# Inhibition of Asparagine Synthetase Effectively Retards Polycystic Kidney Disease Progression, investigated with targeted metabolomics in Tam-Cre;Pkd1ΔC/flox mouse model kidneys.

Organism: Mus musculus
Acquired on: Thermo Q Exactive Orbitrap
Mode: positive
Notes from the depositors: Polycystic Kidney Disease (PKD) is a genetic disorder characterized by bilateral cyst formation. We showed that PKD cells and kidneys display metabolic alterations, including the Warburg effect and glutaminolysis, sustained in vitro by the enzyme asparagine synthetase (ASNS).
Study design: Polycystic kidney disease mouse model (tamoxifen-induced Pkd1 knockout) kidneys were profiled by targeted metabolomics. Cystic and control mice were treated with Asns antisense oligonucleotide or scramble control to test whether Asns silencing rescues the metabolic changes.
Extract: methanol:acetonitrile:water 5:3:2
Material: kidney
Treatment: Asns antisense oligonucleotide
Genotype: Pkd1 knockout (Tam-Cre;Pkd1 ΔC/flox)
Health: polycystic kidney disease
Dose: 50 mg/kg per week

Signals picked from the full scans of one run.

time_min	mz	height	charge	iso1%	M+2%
1.78	314.181	3.7e5	-	-	-
1.78	319.136	3.6e5	-	-	-
1.78	664.826	2.9e5	-	-	-
1.78	308.116	1.6e5	-	-	-
1.78	285.004	1.3e5	-	-	-
1.78	282.083	1.3e5	-	-	-
1.78	281.150	1.0e5	-	-	-
1.78	360.202	9.1e4	-	-	-
1.78	183.065	8.7e4	-	-	-
1.78	280.048	7.9e4	-	-	-
1.78	171.065	7.5e4	-	-	-
1.78	290.069	6.8e4	-	-	-
1.78	302.207	6.8e4	-	-	-
1.78	305.077	1.5e6	1	16	-
1.78	265.155	1.3e6	-	-	-
1.78	349.183	9.6e5	-	-	-
1.78	328.103	8.6e5	-	-	-
1.78	152.071	6.8e5	-	-	-
1.78	251.049	6.6e5	-	-	-
1.78	276.126	3.9e5	-	-	-
1.78	99.081	2.9e5	-	-	-
1.78	236.095	2.3e5	-	-	-
1.78	297.154	2.1e5	-	-	-
1.78	180.102	1.6e5	-	-	-
1.78	459.197	1.3e5	-	-	-
1.78	328.223	1.3e5	-	-	-
1.78	141.091	1.2e5	-	-	-
1.78	157.086	1.2e5	-	-	-
1.78	235.108	1.2e5	-	-	-
1.78	522.100	1.2e5	-	-	-
1.78	439.101	1.1e5	-	-	-
1.78	200.092	8.3e4	-	-	-
1.79	245.186	1.4e6	1	14	-
1.79	239.139	1.3e6	-	-	-
1.79	327.201	8.6e5	-	-	-
1.79	151.039	6.0e5	-	-	-
1.79	226.071	5.7e5	-	-	-
1.79	263.139	5.7e5	1	15	-
1.79	273.192	5.3e5	-	-	-
1.79	427.171	4.9e5	-	-	-
